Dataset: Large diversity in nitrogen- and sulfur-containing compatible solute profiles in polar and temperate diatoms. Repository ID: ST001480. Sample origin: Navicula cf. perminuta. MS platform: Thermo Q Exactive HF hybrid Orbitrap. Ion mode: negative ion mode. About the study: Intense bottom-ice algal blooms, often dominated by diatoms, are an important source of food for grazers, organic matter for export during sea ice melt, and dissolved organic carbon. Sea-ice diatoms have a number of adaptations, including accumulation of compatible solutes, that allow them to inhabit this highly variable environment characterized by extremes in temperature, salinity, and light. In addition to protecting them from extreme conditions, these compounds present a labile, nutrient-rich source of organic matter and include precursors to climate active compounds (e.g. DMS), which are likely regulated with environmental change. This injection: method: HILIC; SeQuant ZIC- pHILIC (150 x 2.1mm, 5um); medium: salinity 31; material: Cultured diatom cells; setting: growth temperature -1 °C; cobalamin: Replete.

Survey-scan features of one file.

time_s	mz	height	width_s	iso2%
734	131.082	1.9e5	9	-
734	171.006	1.6e5	11	-
735	229.972	1.4e5	7	-
736	175.061	6.6e5	16	-
736	181.014	3.8e5	9	-
736	114.935	1.9e5	4	-
736	91.021	1.7e5	11	-
736	115.075	1.3e5	109	-
737	134.035	4.7e5	13	-
737	229.048	2.7e5	9	-
737	96.056	1.4e5	7	-
737	116.024	1.4e5	15	-
737	133.040	1.3e5	13	-
738	61.027	3.1e5	22	-
738	61.006	2.0e5	7	-
738	61.998	2.0e5	6	-
738	256.068	1.4e5	11	-
738	177.040	1.3e5	15	-
739	61.017	4.3e5	10	-
739	60.967	2.1e5	21	-
739	116.933	1.5e5	89	-
739	215.054	1.2e5	11	-
741	96.969	1.7e5	17	-
742	194.906	4.5e5	23	-
742	117.928	1.4e5	22	-
743	61.005	2.8e5	14	-
743	606.075	2.0e5	12	-
743	60.974	1.9e5	5	-
743	194.004	1.9e5	15	-
743	99.008	9.2e4	5	-
744	227.484	2.0e5	39	-
744	235.954	1.3e5	11	-
745	107.037	1.4e5	10	-
745	148.952	1.1e5	8	-
747	193.035	2.3e5	14	-
747	78.958	1.2e5	12	-
747	345.011	1.1e5	10	-
748	87.044	1.5e5	18	-
748	74.993	1.1e5	10	-
749	503.163	5.1e5	29	-
